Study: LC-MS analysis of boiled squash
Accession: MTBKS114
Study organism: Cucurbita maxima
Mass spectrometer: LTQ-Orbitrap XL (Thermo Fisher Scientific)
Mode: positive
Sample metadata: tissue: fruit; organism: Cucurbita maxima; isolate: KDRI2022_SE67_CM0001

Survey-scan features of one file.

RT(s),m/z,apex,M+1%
624,378.061,1.1e5,-
624,200.032,1.0e5,-
624,144.066,9.7e4,-
624,507.104,5.8e4,-
625,256.129,5.5e5,11
628,158.003,6.1e5,-
628,259.092,3.5e5,9
632,196.091,6.9e4,-
633,235.185,9.3e4,-
635,304.139,3.8e5,15
636,235.174,8.5e4,-
641,164.074,7.9e4,-
645,284.170,5.0e5,12
645,256.139,2.8e5,8
645,239.112,2.3e5,-
645,324.129,8.5e4,-
646,369.187,1.4e5,14
650,202.126,5.7e5,-
650,102.091,4.0e5,-
650,208.191,1.4e5,-
650,235.175,1.2e5,-
650,235.186,1.2e5,-
650,186.131,8.8e4,-
650,233.168,6.0e4,-
651,146.063,6.2e4,-
654,206.102,3.0e5,7
654,391.284,2.0e5,-
654,206.066,1.2e5,-
654,176.055,1.1e5,-
656,188.092,2.4e5,8
656,251.160,1.0e5,-
659,130.046,9.0e4,-
661,814.988,8.2e4,36
661,130.054,7.3e4,-
663,130.053,1.2e5,-
663,133.515,9.9e4,-
663,264.048,7.8e4,-
663,467.109,7.2e4,-
663,271.001,6.0e4,-
664,319.071,1.5e5,13
664,236.969,1.0e5,-
664,393.090,9.0e4,15
664,175.108,8.0e4,-
666,187.126,1.7e5,-
666,426.160,1.5e5,18
666,246.019,9.9e4,-
666,229.975,6.5e4,-
666,235.187,5.9e4,-
667,261.097,7.7e4,-
667,292.103,5.7e4,-
669,436.342,2.4e5,-
669,338.144,1.9e5,13
669,319.100,7.3e4,-
671,314.144,5.1e5,12
671,342.176,3.8e5,11
672,279.107,1.6e5,12
674,209.102,2.9e5,7
674,279.065,1.1e5,15
674,325.089,9.9e4,15
674,441.155,8.1e4,-
676,226.128,4.3e5,7
676,145.050,4.1e5,-
676,254.160,1.8e5,10
676,231.084,1.4e5,8
676,235.175,1.1e5,-
676,144.541,7.1e4,-
677,127.039,2.3e5,-
677,163.133,1.3e5,-
677,551.351,9.1e4,-
677,176.092,7.8e4,-
683,344.091,8.5e4,15
684,613.159,1.9e5,18
684,308.081,1.1e5,24
688,174.076,6.7e4,-
688,160.108,6.0e4,-
689,132.004,8.8e4,-
691,469.354,5.9e4,-
694,202.126,5.6e5,-
694,1146.754,5.3e5,-
694,141.959,1.5e5,-
694,1148.761,1.2e5,-
694,753.066,6.4e4,-
696,157.013,7.6e4,-
696,437.345,6.9e4,15
700,1147.758,3.6e5,-
703,540.946,2.2e5,-
703,541.281,9.3e4,-
703,149.953,7.6e4,-
705,170.096,8.0e4,-
705,176.032,7.5e4,-
707,182.985,1.1e5,-
707,612.074,1.0e5,-
707,754.298,9.5e4,-
712,318.054,1.0e5,-
712,635.101,7.2e4,-
713,229.155,5.6e5,11
713,388.109,1.4e5,-
713,238.071,5.8e4,-
715,652.080,1.3e5,-
717,208.064,3.8e5,7
717,540.612,2.9e5,-
717,253.122,2.0e5,-
717,227.035,6.8e4,-
717,551.853,6.6e4,-
719,166.072,6.3e4,-
720,354.176,9.9e4,-
720,326.051,9.9e4,-
720,651.096,7.2e4,-
720,157.086,6.6e4,-
720,165.054,6.4e4,-
722,245.077,3.8e5,8
722,113.035,2.7e5,-
722,636.085,2.2e5,18
722,468.146,1.5e5,-
722,205.064,1.4e5,-
722,388.181,6.9e4,-
723,176.055,4.8e5,5
723,221.092,3.5e5,10
723,280.139,2.3e5,-
723,325.197,1.3e5,-
723,158.045,1.2e5,-
723,614.769,1.2e5,50
723,437.133,1.0e5,-
723,916.351,7.0e4,-
725,165.055,5.8e5,-
725,190.071,1.8e5,-
725,260.197,6.2e4,19
725,152.057,5.7e4,-
727,158.081,2.0e5,-
727,527.128,1.1e5,-
728,342.139,1.0e5,-
728,506.187,9.7e4,-
728,307.102,5.9e4,-
730,136.076,2.6e5,8
730,182.077,1.0e5,-
730,184.085,6.3e4,-
731,227.139,1.1e5,-
731,402.160,7.6e4,-
733,322.107,2.0e5,11
733,652.080,7.6e4,-
734,133.099,2.1e5,-
734,204.134,1.4e5,-
734,516.228,1.3e5,-
734,132.092,9.7e4,-
734,330.060,9.4e4,-
734,344.134,9.1e4,20
734,659.112,7.7e4,-
734,691.102,7.7e4,-
736,675.107,2.4e5,18
736,338.057,1.7e5,-
736,240.086,1.6e5,-
736,428.212,1.1e5,-
736,456.207,7.1e4,22
736,309.118,5.8e4,-
737,391.146,2.7e5,12
737,458.223,1.6e5,20
737,150.077,1.2e5,-
738,307.186,3.6e5,-
738,476.216,1.0e5,-
738,502.249,6.8e4,-
740,415.171,6.0e5,9
740,319.150,7.4e4,-
740,383.206,6.8e4,-
740,230.024,6.6e4,-
740,439.597,6.2e4,-
741,831.275,3.9e5,31
741,314.092,2.6e5,-
741,262.038,1.1e5,-
741,319.161,1.1e5,-
743,294.155,5.0e5,11
743,188.055,2.4e5,-
743,308.135,1.7e5,-
743,416.154,1.2e5,18
743,181.097,6.7e4,-
743,573.146,6.0e4,-
744,416.127,1.2e5,-
744,369.129,1.0e5,-
744,235.175,9.1e4,-
744,194.067,7.5e4,-
744,219.134,6.0e4,-
746,363.155,1.4e5,-
746,610.212,7.8e4,23
746,506.187,7.1e4,-
747,446.152,4.1e5,14
747,357.165,1.6e5,20
747,233.113,7.9e4,-
747,528.207,5.9e4,-
749,939.458,1.0e5,-
749,189.123,1.0e5,-
750,269.101,5.3e5,-
750,136.061,2.2e5,-
750,136.062,2.1e5,-
751,130.086,1.2e5,-
751,329.056,9.2e4,-
753,102.091,2.7e5,-
754,517.177,3.7e5,20
754,939.960,1.3e5,-
754,307.186,1.0e5,-
754,281.074,9.2e4,-
754,867.366,7.4e4,54
